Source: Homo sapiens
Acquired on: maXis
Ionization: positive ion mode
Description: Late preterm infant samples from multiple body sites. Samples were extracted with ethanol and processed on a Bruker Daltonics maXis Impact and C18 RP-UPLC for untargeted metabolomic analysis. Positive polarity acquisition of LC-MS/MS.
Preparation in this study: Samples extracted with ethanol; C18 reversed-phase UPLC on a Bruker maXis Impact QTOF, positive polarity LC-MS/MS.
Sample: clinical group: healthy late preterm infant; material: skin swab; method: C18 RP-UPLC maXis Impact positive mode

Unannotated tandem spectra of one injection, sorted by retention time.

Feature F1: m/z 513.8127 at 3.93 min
strong (>30%): 133.087 305.142
medium (5-30%): 89.060 144.075 166.090 177.115 221.145 233.077 267.061 285.069 301.095 303.125 511.226 511.283

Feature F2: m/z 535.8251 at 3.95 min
strong (>30%): 133.087 144.079 177.114
medium (5-30%): 89.060 102.071 124.082 134.092 166.094 188.106 251.084 277.098 337.111 533.297 534.267

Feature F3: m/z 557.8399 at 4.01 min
strong (>30%): 89.062 133.088 144.078 149.063
medium (5-30%): 166.092 177.114 188.107 233.082 259.088 277.100 337.104 347.192 349.196 555.194

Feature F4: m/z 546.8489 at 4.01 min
strong (>30%): 337.110
medium (5-30%): 233.082 338.114
weak (<5%): 133.089 177.113 339.117

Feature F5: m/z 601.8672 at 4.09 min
strong (>30%): 89.060 133.088 166.094 177.116 337.110 365.141 407.062 409.063
medium (5-30%): 102.068 124.082 144.078 149.065 221.141 389.059

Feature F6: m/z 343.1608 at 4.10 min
strong (>30%): 105.035 163.078
medium (5-30%): 106.038 111.083 164.082 215.027 263.115

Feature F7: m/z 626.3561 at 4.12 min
strong (>30%): 623.040 626.361
medium (5-30%): 89.060 133.087 177.117 541.021 622.038 622.967 624.043
weak (<5%): 144.077 337.110 559.021 622.913 623.853

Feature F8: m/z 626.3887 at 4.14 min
strong (>30%): 623.040
medium (5-30%): 89.060 133.087 541.017 622.036 624.044
weak (<5%): 102.070 151.040 166.094 177.117 337.112 435.099 540.015 623.338

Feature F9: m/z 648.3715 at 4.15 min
strong (>30%): 337.110
medium (5-30%): 338.116 648.371
weak (<5%): 89.059 133.087 149.063 177.116

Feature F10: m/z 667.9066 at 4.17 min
strong (>30%): 89.059 133.086
medium (5-30%): 131.074 144.078 149.064 177.115 337.109 351.121 351.182 351.220 352.223 622.041

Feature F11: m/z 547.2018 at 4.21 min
strong (>30%): 337.110
medium (5-30%): 233.082 338.113

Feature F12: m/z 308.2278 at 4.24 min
strong (>30%): 290.216 308.228
medium (5-30%): 105.032 109.068 121.100 122.064 135.084 136.076 179.131 262.219 291.217
weak (<5%): 123.084 206.158

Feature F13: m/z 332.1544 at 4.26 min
strong (>30%): 149.061
medium (5-30%): 105.034 150.065

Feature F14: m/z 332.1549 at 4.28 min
strong (>30%): 149.061
medium (5-30%): 105.034 150.064
weak (<5%): 106.039 179.077 209.121 215.024

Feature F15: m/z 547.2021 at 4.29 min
strong (>30%): 337.110
medium (5-30%): 233.083 338.114
weak (<5%): 339.113

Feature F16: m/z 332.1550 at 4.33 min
strong (>30%): 149.061
medium (5-30%): 105.034 150.065 209.120
weak (<5%): 125.061

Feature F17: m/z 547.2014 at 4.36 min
strong (>30%): 337.109
medium (5-30%): 233.081 338.113
weak (<5%): 234.085 335.190 339.115

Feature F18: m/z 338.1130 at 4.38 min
strong (>30%): 215.025 273.104 291.115 336.193 338.114
medium (5-30%): 167.070 243.091 267.054 335.187

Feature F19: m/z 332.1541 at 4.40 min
strong (>30%): 149.061
medium (5-30%): 105.034 150.066
weak (<5%): 106.040 209.121

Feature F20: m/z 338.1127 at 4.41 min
strong (>30%): 149.060 150.986 197.013 215.022 273.100 291.114 336.187 338.116

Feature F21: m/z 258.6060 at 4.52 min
strong (>30%): 105.034 163.077 197.015 215.025
medium (5-30%): 95.049 106.038 160.992 164.081 179.003 216.028
weak (<5%): 151.030 198.018 211.030 233.035

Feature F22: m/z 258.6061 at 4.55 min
strong (>30%): 105.034 163.077 197.015 215.025
medium (5-30%): 106.037 164.079 179.004
weak (<5%): 95.050 160.992 198.018 211.031 216.026 229.043 233.037

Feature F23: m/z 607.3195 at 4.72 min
strong (>30%): 365.139 366.142 369.198 387.208
medium (5-30%): 229.075 247.084 261.112 262.117 287.120 351.186 367.141 370.200 388.212 607.317

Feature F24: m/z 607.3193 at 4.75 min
strong (>30%): 366.141 369.199 387.209
medium (5-30%): 247.089 261.112 262.115 267.158 269.107 287.117 337.112 351.184 365.139 370.201 388.215

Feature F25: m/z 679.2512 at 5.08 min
strong (>30%): 337.106 365.137
medium (5-30%): 338.109 366.142 367.144
weak (<5%): 243.139 335.187 353.230

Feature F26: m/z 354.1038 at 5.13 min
strong (>30%): 354.103
medium (5-30%): 149.058 215.024 267.114 285.070 351.218

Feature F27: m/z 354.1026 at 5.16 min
strong (>30%): 105.034 215.025 354.102

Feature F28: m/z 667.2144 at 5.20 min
strong (>30%): 337.105 353.100
medium (5-30%): 338.109 354.104
weak (<5%): 335.181 351.215 353.197 609.252

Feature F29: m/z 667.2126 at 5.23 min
strong (>30%): 337.105 353.100
medium (5-30%): 335.186 338.106 354.103 609.250
weak (<5%): 335.219 339.110 355.102 489.211 549.231 610.252

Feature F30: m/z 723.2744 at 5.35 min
strong (>30%): 409.160
medium (5-30%): 337.104 410.164
weak (<5%): 335.219 338.107 411.162 721.418

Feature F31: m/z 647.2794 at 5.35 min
strong (>30%): 337.104 409.161
medium (5-30%): 149.060 338.107 410.165
weak (<5%): 169.103 227.142 261.110 287.163 335.214 365.134 409.082 411.160 645.392

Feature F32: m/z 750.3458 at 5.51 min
strong (>30%): 253.158 313.177 409.159 635.258 695.281
medium (5-30%): 141.069 195.117 271.168 314.181 365.133 373.196 410.160 575.244 696.275

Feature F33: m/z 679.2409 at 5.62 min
strong (>30%): 337.102 365.132
medium (5-30%): 338.105 366.136
weak (<5%): 149.055 335.212 338.065 351.212 363.208 367.141 677.404 677.446

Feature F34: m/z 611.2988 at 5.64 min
strong (>30%): 611.295
medium (5-30%): 149.059 211.094 213.112 227.124 261.107 337.104 365.132 385.190 423.197 424.189 437.208 609.251 609.298

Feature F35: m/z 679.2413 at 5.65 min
strong (>30%): 337.101 365.132
medium (5-30%): 338.104 366.134
weak (<5%): 335.214 339.105 367.143 369.184 385.186 677.408

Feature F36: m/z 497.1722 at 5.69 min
strong (>30%): 497.172
medium (5-30%): 233.077 277.065 381.090
weak (<5%): 89.057 129.050 149.062 197.012 234.077 261.108 278.070 375.137 382.093 495.282

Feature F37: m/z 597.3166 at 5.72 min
strong (>30%): 597.316
medium (5-30%): 227.123 337.102 407.048 409.213 437.209 595.334
weak (<5%): 125.096 189.114 211.093 301.129 319.145 409.153 410.220

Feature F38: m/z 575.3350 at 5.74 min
strong (>30%): 261.107 337.100 365.131
medium (5-30%): 125.093 171.100 189.109 227.125 245.136 262.108 338.104 366.134 369.223 387.232 415.231

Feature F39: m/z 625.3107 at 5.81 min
strong (>30%): 622.018
medium (5-30%): 437.208 539.997 623.022 625.310
weak (<5%): 393.965 455.979 475.984 477.983 540.999 558.007

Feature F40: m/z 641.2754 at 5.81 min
strong (>30%): 227.125 453.172 471.185 641.275
medium (5-30%): 189.111 245.063 263.077 301.090 337.098 415.151 454.178 472.188 639.304 639.346

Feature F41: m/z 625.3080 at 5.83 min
strong (>30%): 622.019
medium (5-30%): 477.981 539.997 623.022 625.309
weak (<5%): 310.175 393.963 437.207 475.988 540.997 558.007

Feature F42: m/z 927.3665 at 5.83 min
strong (>30%): 927.369
medium (5-30%): 807.333 867.348 868.350
weak (<5%): 305.179 365.204 366.212 425.228 485.249 687.284 747.310 748.310 808.333 869.361

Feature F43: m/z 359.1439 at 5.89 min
strong (>30%): 105.031 121.026 163.073
medium (5-30%): 164.076 179.067
weak (<5%): 106.036 109.097

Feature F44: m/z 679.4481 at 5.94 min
strong (>30%): 337.099 365.129 679.447
medium (5-30%): 338.104 366.132 367.201
weak (<5%): 335.214 349.146 363.114 365.217 367.137 677.339 677.424

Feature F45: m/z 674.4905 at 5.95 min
strong (>30%): 337.099 365.130
medium (5-30%): 117.089 149.059 163.074 338.101 363.114 379.134
weak (<5%): 133.082 155.104 359.173 359.219 365.228 366.137

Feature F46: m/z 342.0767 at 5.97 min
strong (>30%): 105.031 149.057
medium (5-30%): 95.047 106.034 150.060 150.981 168.991 194.971 195.007 212.982 230.992 238.996 265.007 283.022

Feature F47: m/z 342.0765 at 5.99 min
strong (>30%): 105.031 149.057
medium (5-30%): 95.047 106.034 150.060 150.981 163.072 168.992 195.007 212.981 230.991 238.996 265.005 283.021

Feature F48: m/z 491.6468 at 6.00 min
strong (>30%): 105.031 149.057 334.090
medium (5-30%): 150.060 197.009 215.019 267.050 285.060 335.094 371.074 389.084 475.098 476.102
weak (<5%): 178.998

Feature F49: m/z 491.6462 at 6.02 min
strong (>30%): 105.031 149.057 334.090
medium (5-30%): 150.060 197.009 215.019 267.049 285.059 335.093 371.074 389.083 475.098 476.101
weak (<5%): 178.998

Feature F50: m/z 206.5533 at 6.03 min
strong (>30%): 105.032 197.008
medium (5-30%): 77.037 95.046 106.035 117.000 150.982 160.988 168.991 178.997 179.999

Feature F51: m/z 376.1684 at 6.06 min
strong (>30%): 149.056
medium (5-30%): 105.031 150.059

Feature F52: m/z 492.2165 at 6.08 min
strong (>30%): 149.056 334.089
medium (5-30%): 105.030 197.009 215.018 267.049 285.059 335.092 371.074 389.082 475.097 476.099
weak (<5%): 150.059 345.058

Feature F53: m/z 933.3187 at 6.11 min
strong (>30%): 619.211 620.214
medium (5-30%): 469.037 621.213 637.222
weak (<5%): 373.220 622.213 638.226 669.317

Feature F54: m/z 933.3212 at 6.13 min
strong (>30%): 619.210 620.213
medium (5-30%): 469.037 621.211 637.220
weak (<5%): 638.223

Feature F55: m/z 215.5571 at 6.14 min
strong (>30%): 105.032 178.998 197.008
medium (5-30%): 77.034 95.047 160.988 179.998
weak (<5%): 116.997 184.003 198.014

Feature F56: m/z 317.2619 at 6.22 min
strong (>30%): 105.030 149.056
medium (5-30%): 150.059
weak (<5%): 106.033

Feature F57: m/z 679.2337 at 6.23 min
strong (>30%): 337.097 365.127
medium (5-30%): 338.101 366.132
weak (<5%): 367.137 677.421

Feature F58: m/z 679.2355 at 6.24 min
strong (>30%): 337.097 365.128
medium (5-30%): 338.098 366.131

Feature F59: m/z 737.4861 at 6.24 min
strong (>30%): 737.483
weak (<5%): 337.096 365.132 427.186 445.202 674.271 734.303 735.301 735.433

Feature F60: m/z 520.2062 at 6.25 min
strong (>30%): 149.056
medium (5-30%): 105.031 150.060 163.071 193.081 261.104 305.090 337.108 409.117 517.290
weak (<5%): 147.114 180.985 215.012

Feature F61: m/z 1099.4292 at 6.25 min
strong (>30%): 1099.429
medium (5-30%): 979.393 1039.411 1040.420
weak (<5%): 477.250 503.266 537.275 538.277 563.290 623.305 624.313 980.383 981.404 1041.408

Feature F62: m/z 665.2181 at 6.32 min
strong (>30%): 337.097 351.112
medium (5-30%): 338.099 352.116
weak (<5%): 339.103 353.118 369.186 371.201

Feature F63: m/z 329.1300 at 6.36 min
strong (>30%): 149.055
medium (5-30%): 105.030 119.045 163.070
weak (<5%): 150.057 164.074 178.996

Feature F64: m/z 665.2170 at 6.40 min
strong (>30%): 337.095 351.111 663.407
medium (5-30%): 338.098 352.114 371.201
weak (<5%): 89.058 349.166 353.119 353.185 365.145 367.175 661.860 663.324

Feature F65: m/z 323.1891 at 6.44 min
strong (>30%): 136.995
medium (5-30%): 109.001 155.007
weak (<5%): 138.001 211.068

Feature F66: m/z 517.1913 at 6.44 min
strong (>30%): 149.055
medium (5-30%): 105.031 150.059 193.081
weak (<5%): 113.056 233.074 351.131

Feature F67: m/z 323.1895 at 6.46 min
strong (>30%): 136.995
medium (5-30%): 109.001 155.006 215.016
weak (<5%): 105.033 137.997 149.053 211.066

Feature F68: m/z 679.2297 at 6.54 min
strong (>30%): 337.094 365.124
medium (5-30%): 338.098 366.128
weak (<5%): 339.099

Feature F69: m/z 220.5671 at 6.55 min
strong (>30%): 105.029 197.007 215.016
medium (5-30%): 77.034 95.044 106.036 132.974 150.979 160.984 168.990 178.996 198.013 216.017

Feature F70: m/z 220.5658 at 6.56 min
strong (>30%): 105.030 178.996 197.006 215.016
medium (5-30%): 77.036 95.045 106.031 116.999 132.971 150.977 160.985 168.989 216.022
weak (<5%): 56.964

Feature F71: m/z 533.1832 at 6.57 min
strong (>30%): 105.029 163.070 362.116 503.120 504.123
medium (5-30%): 149.053 164.073 215.016 359.067 363.118 399.098 505.122 521.133 522.134

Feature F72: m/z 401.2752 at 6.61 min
strong (>30%): 401.274
medium (5-30%): 105.029 149.055 163.071 214.993 215.014 399.294
weak (<5%): 153.013 199.023

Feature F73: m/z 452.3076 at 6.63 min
strong (>30%): 145.118 155.065 163.127 317.185
medium (5-30%): 89.056 107.064 111.037 149.055 156.070 157.081 173.075 217.098 255.154 261.125

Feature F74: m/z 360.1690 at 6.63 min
strong (>30%): 105.029 163.069
medium (5-30%): 164.072
weak (<5%): 106.033 197.007 215.018

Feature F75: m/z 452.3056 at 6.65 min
strong (>30%): 155.064 163.127
medium (5-30%): 101.090 105.030 107.066 111.040 145.115 149.056 157.080 173.075 261.125 295.063 311.033 317.184

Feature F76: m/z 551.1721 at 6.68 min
strong (>30%): 149.054
medium (5-30%): 105.029 150.058
weak (<5%): 163.068 193.080

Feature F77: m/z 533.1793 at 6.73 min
strong (>30%): 105.029 163.069 301.098 362.114 399.096 503.118 504.122 521.127
medium (5-30%): 164.072 215.015 363.117 381.087 400.099 522.131

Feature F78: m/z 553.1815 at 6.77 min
strong (>30%): 149.053 553.182
medium (5-30%): 105.029 150.056 163.069 333.083 334.085 431.153
weak (<5%): 106.044 193.081 388.286 432.158

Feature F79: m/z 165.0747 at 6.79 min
strong (>30%): 105.030
medium (5-30%): 77.035 95.045 106.034
weak (<5%): 96.048

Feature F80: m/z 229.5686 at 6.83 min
strong (>30%): 105.029 178.995 197.005 215.013
medium (5-30%): 106.033 160.985 198.007
weak (<5%): 56.965 77.037 95.044 133.009 163.069 183.995 216.015

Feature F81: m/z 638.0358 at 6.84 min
strong (>30%): 89.055 133.080 144.070 166.082 177.104 247.195 291.222 337.192 407.188 451.212
medium (5-30%): 188.096 221.131 365.122 495.242

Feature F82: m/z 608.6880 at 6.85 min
strong (>30%): 89.055 121.060 133.080 144.071 177.106 247.196 451.212 605.398
medium (5-30%): 124.074 166.084 291.220 407.187 495.238 606.401

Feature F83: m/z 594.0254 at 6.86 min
strong (>30%): 89.057 121.062 124.079 133.083 144.074 177.110 247.201 291.227 407.195 451.221 495.247
medium (5-30%): 147.077 165.089 166.087

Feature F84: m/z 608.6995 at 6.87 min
strong (>30%): 89.057 121.062 133.082 144.074 166.086 177.109 247.201 291.225 407.196 451.223 495.245 605.413 606.413
medium (5-30%): 124.078

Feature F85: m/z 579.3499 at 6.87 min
strong (>30%): 89.057 121.062 133.083 144.074 166.089 177.110 247.202 291.228 407.199 451.223 495.250
medium (5-30%): 124.077 147.077 165.087

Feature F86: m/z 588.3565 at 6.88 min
strong (>30%): 89.057 121.062 133.083 177.109 247.203 407.197 451.223
medium (5-30%): 102.065 124.077 144.074 147.077 165.088 291.227 495.247

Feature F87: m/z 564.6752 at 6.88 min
strong (>30%): 89.057 121.062 133.083 177.110 247.201 291.227 407.197 451.220 495.246 561.387 561.479 562.392 562.480
medium (5-30%): 124.077

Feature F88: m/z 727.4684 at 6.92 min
strong (>30%): 89.061 133.089 177.118 247.213 291.241 724.445 724.948
medium (5-30%): 121.068 144.080 147.084 166.095 407.215 451.243 725.451

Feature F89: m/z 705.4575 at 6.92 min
strong (>30%): 365.146
medium (5-30%): 133.089 366.150
weak (<5%): 89.061 163.080 177.117 247.214 291.240 702.430 702.935 703.438

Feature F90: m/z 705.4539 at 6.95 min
strong (>30%): 365.150 705.446
medium (5-30%): 133.090 177.119 247.215 291.243 366.153 702.437 702.939
weak (<5%): 89.062 144.081 166.096 451.246 703.442

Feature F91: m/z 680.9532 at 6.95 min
strong (>30%): 89.062 133.091 177.119 247.216 291.243 337.117 365.149
medium (5-30%): 121.069 144.082 165.098 166.097 366.152 407.220 451.247
